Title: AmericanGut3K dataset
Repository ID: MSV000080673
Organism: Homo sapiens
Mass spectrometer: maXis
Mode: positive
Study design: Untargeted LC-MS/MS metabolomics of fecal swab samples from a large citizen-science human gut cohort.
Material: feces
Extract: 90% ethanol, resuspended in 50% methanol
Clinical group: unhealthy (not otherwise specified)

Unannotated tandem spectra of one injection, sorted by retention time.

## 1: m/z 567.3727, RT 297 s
131.0693=100  142.9432=10  150.0968=7  203.1271=17  282.7719=8  303.1693=7  313.1504=10  564.3647=12  565.2297=10  565.3677=17

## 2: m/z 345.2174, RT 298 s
184.0740=9  185.0689=8  198.0891=7  202.0556=8  206.0668=8  284.1974=10  285.1884=24  286.2016=7  327.2083=7  345.2173=100

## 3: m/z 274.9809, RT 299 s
132.0428=20  153.1278=6  157.0484=7  168.0675=25  178.0492=12  248.9863=10  259.1730=16  273.1761=13  273.2261=7  274.9790=100

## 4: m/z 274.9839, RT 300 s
163.0902=19  168.0683=35  183.9527=28  196.0624=20  209.0769=22  224.1277=16  246.9856=29  256.2503=16  273.1691=33  274.9826=100

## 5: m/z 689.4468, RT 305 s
159.1178=14  187.1497=21  337.2455=43  343.1297=16  355.2614=100  356.2585=37  373.2711=62  374.2713=21  391.2870=47  686.4006=19

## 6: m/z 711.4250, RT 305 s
254.2749=8  339.1533=8  355.2641=8  411.2532=7  413.2661=100  414.2725=23  415.2747=7  461.2166=8  586.2896=7  664.8566=7

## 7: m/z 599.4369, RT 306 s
117.0896=61  118.0930=17  175.1316=27  182.0827=17  196.0618=25  211.0880=100  233.1758=17  578.6686=15  584.3133=16  597.3342=25

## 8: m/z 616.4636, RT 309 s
245.9369=100  246.9198=69  267.9397=61  287.9515=52  289.9432=71  290.9241=63  393.9718=65  475.9971=53  540.0005=73  616.4661=53

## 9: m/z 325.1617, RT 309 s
81.0707=9  122.1030=3  123.1175=15  174.9963=3  265.1423=9  266.1448=8  290.1508=3  314.8857=4  323.1825=19  325.1627=100

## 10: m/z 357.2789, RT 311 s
83.0864=10  95.0888=17  145.1011=18  147.1180=11  163.1514=12  215.1815=10  216.1848=9  247.1704=26  355.2646=19  357.2797=100

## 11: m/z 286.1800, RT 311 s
159.0653=18  162.0540=11  167.0727=11  172.0752=15  174.0536=12  175.0629=11  184.0753=15  268.2198=21  269.2267=12  286.1762=100

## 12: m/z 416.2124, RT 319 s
119.0849=100  120.0873=10  129.0561=4  135.0812=19  281.1369=4

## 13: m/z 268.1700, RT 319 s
99.1134=4  127.1029=3  159.0641=5  184.0716=8  198.0914=6  210.0926=18  211.0983=12  215.1755=3  258.1460=5  268.1696=100

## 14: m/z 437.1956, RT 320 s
179.0079=7  209.0759=6  300.2438=6  359.1635=8  381.3164=9  414.1834=7  423.1667=6  425.1674=11  430.1336=7  437.1954=100

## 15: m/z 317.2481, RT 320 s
81.0680=8  97.0634=24  109.0635=24  121.0437=6  137.0899=6  203.1783=7  241.1763=6  256.2621=11  299.2339=6  317.2473=100

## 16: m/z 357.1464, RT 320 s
95.0129=6  158.1104=7  160.1235=6  194.1091=8  251.1846=7  271.1561=9  294.1267=6  314.1841=13  329.7849=6  357.1473=100

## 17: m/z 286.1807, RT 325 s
159.0674=3  162.0536=2  172.0754=2  174.0605=2  183.0678=6  184.0749=12  198.0923=10  199.0948=2  212.1058=3  286.1796=100

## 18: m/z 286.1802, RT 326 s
146.0621=3  159.0695=3  162.0548=3  172.0766=3  183.0703=3  184.0750=12  185.0777=3  198.0912=6  226.1197=3  286.1803=100

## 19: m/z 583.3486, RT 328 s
211.0941=5  225.1801=4  265.1312=4  437.3223=6  482.2798=4  558.3420=5  565.4097=4  580.2673=7  581.2890=5  583.3529=100

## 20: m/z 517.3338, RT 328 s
133.0943=7  239.1871=7  307.1451=7  323.0712=7  346.6674=9  428.1841=8  457.3005=8  459.3218=7  515.3571=9  517.3404=100

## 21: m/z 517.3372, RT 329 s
110.1036=8  151.1461=7  193.9184=8  201.1456=8  261.1439=8  439.3752=8  459.3500=12  502.3646=8  515.3201=13  517.3333=100

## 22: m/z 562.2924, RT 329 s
166.0900=11  269.1306=11  299.1365=17  329.1364=21  330.1677=19  436.2021=18  437.2092=22  541.4513=15  559.3385=38  562.2921=100

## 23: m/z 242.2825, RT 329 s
86.1076=6  131.0853=5  132.0789=5  150.9723=7  167.1422=6  175.9076=7  181.1596=7  193.0780=7  199.1227=11  242.2830=100

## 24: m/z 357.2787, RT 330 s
95.0834=8  107.0837=8  123.1175=13  133.1008=8  149.1306=9  162.1365=8  171.1024=8  175.1450=11  247.1745=13  357.2799=100

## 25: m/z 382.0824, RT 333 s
233.1063=4  281.0886=12  282.0940=7  283.1027=3  300.0869=8  301.0913=8  302.1062=6  303.1087=6  362.0768=23  382.0841=100

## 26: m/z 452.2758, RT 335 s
109.0997=10  193.1606=10  194.1255=14  237.2208=11  280.2621=20  311.2620=100  405.1985=10  434.2772=14  435.2662=14  452.2784=70

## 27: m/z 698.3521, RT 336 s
85.8667=14  177.1136=17  239.1587=13  371.1611=100  372.1711=29  391.1649=19  394.2071=15  448.1789=15  573.2677=51  639.3530=14

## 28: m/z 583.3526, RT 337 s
197.2000=4  225.0996=5  241.1866=3  251.0788=4  461.2501=6  462.2583=4  558.0338=4  581.2921=16  581.3819=5  583.3516=100

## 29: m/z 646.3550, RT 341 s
127.0339=6  155.0102=6  162.0753=45  247.0551=9  313.2741=100  314.2785=8  389.2598=8  467.2722=10  644.0176=17  646.3571=56

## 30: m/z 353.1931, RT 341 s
95.0808=7  151.1460=9  179.0652=6  201.1248=7  220.1789=7  233.1499=7  293.1717=6  294.1840=7  350.2800=6  353.1942=100

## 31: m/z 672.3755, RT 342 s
162.0747=35  168.1074=9  242.1157=8  339.2891=100  340.2923=27  415.1555=10  456.3554=8  615.2850=9  669.3162=13  672.3719=52

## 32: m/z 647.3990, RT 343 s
87.0408=10  133.0832=13  135.1186=12  206.0517=9  255.9895=10  312.1187=9  366.2364=12  468.2864=10  589.4097=10  647.4024=100

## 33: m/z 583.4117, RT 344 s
126.0923=7  196.1332=100  197.1344=17  197.1888=6  201.1626=17  388.2847=31  403.2077=7  523.2537=8  581.2874=10  583.4124=46

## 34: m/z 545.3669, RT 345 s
84.0412=4  89.0572=4  213.0893=4  271.0448=4  305.0608=4  403.2154=4  428.1289=4  503.3244=4  523.9827=4  545.3702=100

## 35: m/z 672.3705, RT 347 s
126.0582=4  133.0840=4  144.0653=4  162.0743=66  177.1095=6  339.2891=78  340.2945=24  493.2929=15  669.3159=5  672.3715=100

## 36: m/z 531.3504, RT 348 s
98.9831=14  176.9942=16  195.0038=53  210.1144=16  339.2863=32  513.3393=12  528.3706=72  529.2557=12  529.3426=46  531.3502=100

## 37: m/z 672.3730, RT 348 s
133.0825=7  155.0099=7  162.0762=62  163.0790=7  339.2885=100  340.2899=17  475.2896=7  493.2892=10  669.3060=5  672.3703=77

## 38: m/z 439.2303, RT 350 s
122.1065=3  259.2372=3  264.8602=5  319.1836=8  374.0892=3  377.2347=4  379.2129=10  437.1938=5  437.2464=6  439.2326=100

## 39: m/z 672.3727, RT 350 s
126.0567=21  162.0741=57  177.1095=29  227.1779=24  300.8859=18  339.2879=100  622.3829=22  669.3118=78  670.3226=72  672.3693=78

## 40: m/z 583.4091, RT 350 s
126.0931=9  396.3236=13  440.3189=21  441.3126=12  458.3259=100  459.3307=32  565.3967=7  581.2930=10  581.3947=6  583.4094=78

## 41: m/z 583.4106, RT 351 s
126.0899=3  196.1313=4  378.3140=4  396.3246=4  440.3140=14  458.3259=76  459.3297=22  565.4017=4  581.2899=4  583.4100=100

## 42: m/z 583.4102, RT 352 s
126.0897=4  196.1324=11  396.3278=5  422.3078=4  440.3154=17  458.3271=86  459.3292=24  565.3986=5  581.2867=4  583.4115=100

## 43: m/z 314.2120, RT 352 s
159.0694=39  160.0755=9  172.0731=14  176.0692=12  184.0748=14  250.2530=12  254.1164=10  296.2584=34  312.1945=24  314.2102=100

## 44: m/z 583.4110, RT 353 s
195.1486=5  196.1379=11  208.0581=5  388.2857=6  396.3278=6  440.3199=14  458.3243=70  459.3281=17  581.2985=5  583.4116=100

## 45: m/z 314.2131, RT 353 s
159.0637=8  175.0628=15  184.0781=10  188.0690=6  250.2512=6  252.2713=19  265.1248=6  296.2638=13  312.1912=11  314.2114=100

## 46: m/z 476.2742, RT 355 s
187.1537=5  195.0012=5  313.2730=20  339.2812=5  415.2189=9  416.2276=5  433.2324=67  434.2338=24  449.2015=6  476.2771=100

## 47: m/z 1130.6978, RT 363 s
339.2901=35  340.2923=6  462.2967=8  480.3082=100  481.3108=24  482.3196=4

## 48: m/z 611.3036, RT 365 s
89.0600=7  131.0879=7  144.0779=7  159.1169=5  173.1313=9  491.2610=9  551.2772=23  552.2854=15  609.3203=10  611.3055=100

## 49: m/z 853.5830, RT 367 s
121.0652=7  133.0943=10  337.2467=13  452.0218=7  795.4066=7  814.4708=7  850.4397=10  851.4376=7  851.5421=25  853.5882=100

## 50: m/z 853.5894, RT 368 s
89.0608=7  447.2515=4  451.2238=4  513.3298=8  591.2204=4  657.5947=4  849.6404=4  850.4760=4  851.5440=16  853.5822=100

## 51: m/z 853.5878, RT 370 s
134.0904=2  207.1226=2  215.1817=2  480.3142=2  553.2779=2  831.9666=2  849.6404=5  851.5395=5  851.6384=2  853.5897=100

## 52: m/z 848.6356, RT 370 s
175.1337=63  280.1233=30  418.1596=31  727.4268=36  832.7551=38  844.9252=30  845.5582=46  846.2642=30  846.5327=78  848.6291=100

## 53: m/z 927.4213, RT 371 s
167.0853=13  365.2461=11  525.2657=11  868.3911=12  923.0665=11  923.6099=14  925.4380=13  925.4818=13  925.5645=16  927.4220=100

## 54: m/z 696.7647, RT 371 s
89.0563=39  133.0849=51  211.0895=50  254.1423=50  457.2644=77  637.3192=78  689.7606=41  694.7767=42  695.1127=56  696.7587=100

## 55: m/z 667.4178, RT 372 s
85.1023=29  89.0587=81  133.0860=100  177.1119=37  221.1400=30  247.2078=31  287.1746=34  665.4166=79  665.7569=65  667.4122=69

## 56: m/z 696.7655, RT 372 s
89.0597=55  133.0860=64  177.1095=58  211.0853=40  221.1387=36  637.3147=58  638.3326=48  694.7786=46  695.1102=100  696.7593=90

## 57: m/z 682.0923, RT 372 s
87.0427=32  89.0583=95  133.0847=100  177.1123=39  210.1144=43  247.2071=32  451.2315=57  680.0941=59  680.4321=58  682.0834=91

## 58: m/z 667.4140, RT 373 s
89.0582=100  133.0846=83  177.1113=31  232.1308=31  247.2030=27  291.2358=31  661.4090=32  665.4270=54  665.7578=83  667.4058=82

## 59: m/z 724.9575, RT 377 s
87.0417=9  89.0587=25  133.0848=51  177.1110=18  221.1376=19  247.2026=19  291.2316=11  722.4796=44  722.9809=34  724.9583=100

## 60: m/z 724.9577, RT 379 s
89.0591=21  133.0847=30  177.1124=24  221.1378=14  247.2038=12  713.9688=11  716.4481=15  722.4841=37  722.9877=21  724.9598=100

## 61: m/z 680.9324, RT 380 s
89.0583=30  133.0844=35  177.1101=29  221.1378=12  247.2071=15  672.4214=17  672.9205=15  678.4554=32  678.9578=28  680.9351=100

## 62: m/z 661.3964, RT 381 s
89.0583=14  121.0638=6  133.0848=10  177.1135=11  221.1374=7  247.2070=5  650.4089=5  658.9214=34  659.4192=28  661.3992=100

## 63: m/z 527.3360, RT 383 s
89.0600=67  121.0629=27  133.0845=100  177.1108=65  211.1291=34  291.2346=30  357.1879=41  381.2585=79  518.3235=38  518.8338=29

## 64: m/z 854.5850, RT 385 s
89.0591=28  103.0355=22  131.0722=13  133.0847=32  247.2019=18  291.2314=42  851.5007=12  852.4794=23  852.5496=13  854.5866=100

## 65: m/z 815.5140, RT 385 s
89.0598=2  133.0843=4  287.1457=2  463.2500=3  729.4069=4  811.4141=3  811.5623=4  812.5555=4  813.0414=3  815.5162=100

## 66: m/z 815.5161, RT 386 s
135.0888=2  199.0952=3  479.2538=3  523.3865=2  729.3978=2  811.3833=3  811.5534=4  812.4490=2  812.5651=5  815.5123=100

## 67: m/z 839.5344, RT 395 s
133.0846=1  163.0966=1  536.3067=1  723.4002=1  781.5265=9  782.5325=10  783.5399=2  835.5780=4  836.5779=2  839.5351=100

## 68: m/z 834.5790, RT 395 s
87.0420=7  89.0575=15  103.0376=23  133.0846=13  169.1929=6  235.1172=5  257.2486=7  781.5415=17  831.5078=7  834.5767=100

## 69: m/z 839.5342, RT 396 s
103.0375=3  177.1083=2  236.1214=2  781.5261=8  782.5254=3  783.5350=2  835.5889=8  836.5958=5  837.6080=2  839.5358=100

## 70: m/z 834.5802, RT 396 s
87.0447=9  89.0574=12  103.0383=19  169.1983=6  177.1107=10  773.4681=7  781.5236=16  831.5106=8  832.5449=9  834.5767=100

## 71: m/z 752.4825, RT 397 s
261.9082=2  301.1217=1  401.2665=1  693.4738=20  694.4800=8  695.4747=3  749.2142=1  749.4147=1  750.7641=2  752.4871=100

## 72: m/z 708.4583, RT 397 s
89.0581=3  103.0402=2  177.1085=2  530.3450=2  649.4550=33  650.4507=15  651.3573=2  651.4516=2  705.3814=2  708.4612=100

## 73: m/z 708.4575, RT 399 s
87.0444=5  184.0743=3  242.8110=3  345.2454=3  649.4508=36  650.4492=13  651.4481=5  705.4323=5  706.4459=3  708.4578=100

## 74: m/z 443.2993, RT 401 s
159.1175=5  175.1480=5  177.1636=5  203.1736=5  207.1705=5  247.2102=4  423.3641=10  441.2701=5  441.3795=11  443.2966=100

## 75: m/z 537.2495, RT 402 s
242.2765=3  404.1990=8  405.2107=6  406.2133=4  419.2258=8  433.2353=3  478.2371=14  479.2359=4  535.3242=7  537.2508=100

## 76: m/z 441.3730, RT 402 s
95.0847=44  121.0977=44  133.1024=56  140.0665=35  159.1113=44  165.1260=33  187.0332=46  203.1776=60  423.3598=33  441.3758=100

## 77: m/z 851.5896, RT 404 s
147.0802=13  407.2763=23  498.2414=9  551.3271=9  553.3369=100  554.3354=24  555.3407=17  671.3796=11  731.3934=14  848.5475=9

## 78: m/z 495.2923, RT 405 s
95.0882=14  144.0786=17  147.1172=16  188.0998=13  375.2481=23  435.2456=14  435.2797=40  436.2825=18  493.2898=15  495.2961=100

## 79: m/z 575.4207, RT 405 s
89.0588=15  113.0582=8  184.9974=8  259.2512=13  295.0717=8  314.1126=8  321.2292=7  391.2254=8  517.3584=9  575.4146=100

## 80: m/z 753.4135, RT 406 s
133.0868=25  177.1124=7  221.1405=9  513.3152=8  573.3447=9  633.3617=12  693.3757=19  751.4314=16  751.5070=30  753.4084=100

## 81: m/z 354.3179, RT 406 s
93.0353=19  103.0761=20  117.0751=46  167.0263=26  264.2659=19  295.2974=23  308.2531=19  313.2918=30  331.2988=100  354.3131=44

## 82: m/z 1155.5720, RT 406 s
599.3530=12  833.4618=11  973.4901=12  1035.5309=13  1095.5372=37  1095.6288=22  1151.5966=18  1152.5726=14  1153.5735=31  1155.5668=100

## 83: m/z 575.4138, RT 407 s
133.0805=13  166.0890=8  178.1129=11  189.1550=8  192.9677=8  254.1373=8  259.2448=9  572.0900=9  572.3463=17  575.4064=100

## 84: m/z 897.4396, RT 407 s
171.1141=11  416.2796=12  717.3805=10  777.3975=11  837.4134=29  839.4244=11  893.6047=11  894.5038=13  895.4742=26  897.4449=100

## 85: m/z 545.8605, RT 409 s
83.0845=27  89.0572=61  103.0376=40  173.0824=27  525.3137=33  537.3582=36  543.3360=57  543.3782=33  544.3156=30  545.8613=100

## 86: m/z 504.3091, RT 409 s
87.0416=12  89.0582=16  103.0371=12  117.0898=28  175.1297=17  177.1115=11  239.1191=7  402.2101=9  501.3344=14  504.3078=100

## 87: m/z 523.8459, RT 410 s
89.0591=55  103.0376=45  186.1244=45  217.1069=46  283.1472=39  424.7321=43  515.3265=50  521.3586=52  521.8765=40  523.8415=100

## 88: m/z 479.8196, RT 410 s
89.0580=100  103.0371=64  103.0778=66  119.0709=50  133.0883=40  177.1115=62  283.1815=49  380.2042=94  465.3704=51  477.3162=45

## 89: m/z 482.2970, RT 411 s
103.0379=15  133.0867=5  177.1122=7  195.0927=5  217.1085=4  380.2020=7  465.3763=8  471.8043=5  479.3219=4  482.2962=100

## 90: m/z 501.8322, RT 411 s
87.0427=69  89.0587=56  103.0367=100  117.0897=79  173.0781=66  175.1275=41  183.2075=35  254.1479=36  279.2111=40  402.2201=63

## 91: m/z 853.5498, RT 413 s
177.1114=2  795.5446=6  796.5536=3  849.5922=9  850.5980=4  851.3718=1  851.4459=6  851.5493=1  851.6028=2  853.5501=100

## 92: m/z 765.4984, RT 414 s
645.3611=1  707.4924=11  708.4261=1  708.4965=4  709.4858=2  761.5417=1  762.4850=1  762.5494=2  763.4631=2  765.4973=100

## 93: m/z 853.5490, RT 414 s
89.0569=3  103.0354=2  795.5461=15  796.5424=6  849.5915=4  850.0372=2  850.5938=6  851.4424=15  851.5226=4  853.5516=100

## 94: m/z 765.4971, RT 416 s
705.3868=1  707.4979=6  708.4977=4  709.5052=1  761.5349=1  762.4192=1  762.4802=1  762.5383=2  763.5385=2  765.4982=100

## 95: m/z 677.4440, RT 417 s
117.0875=1  177.1116=1  439.2783=1  587.7533=1  619.4362=13  620.4436=4  621.4487=1  622.4491=1  675.4988=1  677.4459=100

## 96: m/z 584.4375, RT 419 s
89.0564=24  103.0368=30  385.2003=15  401.2672=17  461.2893=28  521.3027=18  567.4135=60  581.3262=53  582.3356=21  584.4363=100

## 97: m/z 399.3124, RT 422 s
109.1006=3  165.0655=3  175.0097=3  195.1185=3  254.1917=4  277.2095=3  299.1593=3  384.1931=4  397.2610=3  399.3079=100

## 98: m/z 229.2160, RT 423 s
81.0715=11  85.1028=10  87.0423=12  89.0579=15  101.0549=10  103.0773=8  139.1366=10  161.0820=9  204.9669=9  229.2173=100

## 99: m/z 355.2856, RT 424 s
75.0247=14  77.0039=11  95.0165=14  103.0843=9  131.0890=35  175.1309=9  331.2943=20  333.2997=11  336.2955=15  355.2817=100

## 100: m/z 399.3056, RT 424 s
83.0868=5  161.1347=5  179.1795=5  201.1322=6  238.2072=9  264.0677=7  264.1195=6  281.2323=5  357.1586=6  399.3090=100

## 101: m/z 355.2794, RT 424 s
75.0240=12  95.0162=10  107.0519=9  131.0842=18  147.0804=11  313.2917=16  331.3000=71  332.2965=16  349.3215=11  355.2840=100

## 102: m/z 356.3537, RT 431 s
75.0241=9  83.0846=10  97.1002=21  125.0870=9  149.1313=10  282.2825=8  295.2969=7  331.3018=13  338.3414=100  339.3447=18

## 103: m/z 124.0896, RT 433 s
117.1510=100

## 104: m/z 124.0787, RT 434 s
84.0428=100

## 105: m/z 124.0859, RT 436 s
96.0763=4  106.0629=4  107.0587=10  121.1502=4  124.0855=100

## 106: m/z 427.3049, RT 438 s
85.0629=12  116.0596=7  166.1337=12  213.1229=10  213.1615=8  304.1811=14  353.2607=7  425.3028=25  425.3540=7  427.3007=100

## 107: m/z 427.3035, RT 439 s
120.0758=10  131.0846=6  152.9972=6  202.1149=7  243.1699=6  359.2924=5  369.3004=5  384.2622=8  415.7715=6  427.3018=100

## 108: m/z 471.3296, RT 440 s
124.0818=2  167.9497=3  184.9190=2  219.1248=3  251.0470=2  313.2677=2  349.2792=2  453.3727=3  469.3319=4  471.3296=100

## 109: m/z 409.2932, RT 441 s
109.0657=5  133.0844=9  137.1351=6  148.1188=5  169.1265=4  195.1210=15  207.2071=7  295.2334=6  407.3490=6  409.2918=100

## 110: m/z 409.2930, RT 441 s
89.0600=7  124.0783=8  170.0504=7  191.1499=7  195.1221=48  391.3315=6  391.3573=9  407.3116=12  407.3579=13  409.2873=100

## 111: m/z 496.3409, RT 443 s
89.0580=100  103.0359=49  133.0779=44  151.0763=36  168.1050=41  177.1127=43  221.1323=39  243.1618=46  380.2140=46  493.8413=50

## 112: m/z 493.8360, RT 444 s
89.0562=82  103.0367=65  133.0815=81  173.0824=82  217.1039=56  283.1559=56  295.1808=47  485.3304=93  491.3982=100  491.8381=42

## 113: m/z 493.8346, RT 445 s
89.0586=64  195.0965=100  217.1006=64  239.1206=56  261.1296=76  380.2062=70  475.3350=49  485.3135=66  491.3956=57  493.8325=68

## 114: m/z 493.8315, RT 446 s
81.0705=42  89.0585=91  103.0374=100  169.1910=37  195.1331=37  293.2226=45  358.2804=74  380.1943=37  380.2144=37  412.7406=38

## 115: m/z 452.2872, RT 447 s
103.0382=13  107.0729=8  131.0735=10  133.0934=8  283.1339=7  298.1806=8  355.4350=8  450.2753=7  450.3258=7  452.2855=100

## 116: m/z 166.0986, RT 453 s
124.0880=46  125.0648=6  125.0895=11  166.0947=100

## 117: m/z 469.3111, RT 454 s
95.0862=6  109.1006=6  133.0640=6  133.0892=6  158.0506=7  393.3253=6  423.3462=7  430.7480=6  448.3449=6  469.3116=100

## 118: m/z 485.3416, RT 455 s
236.1729=3  308.2780=2  327.1776=2  354.1681=3  401.2525=2  428.3355=3  481.4713=3  483.3271=3  483.3963=3  485.3484=100
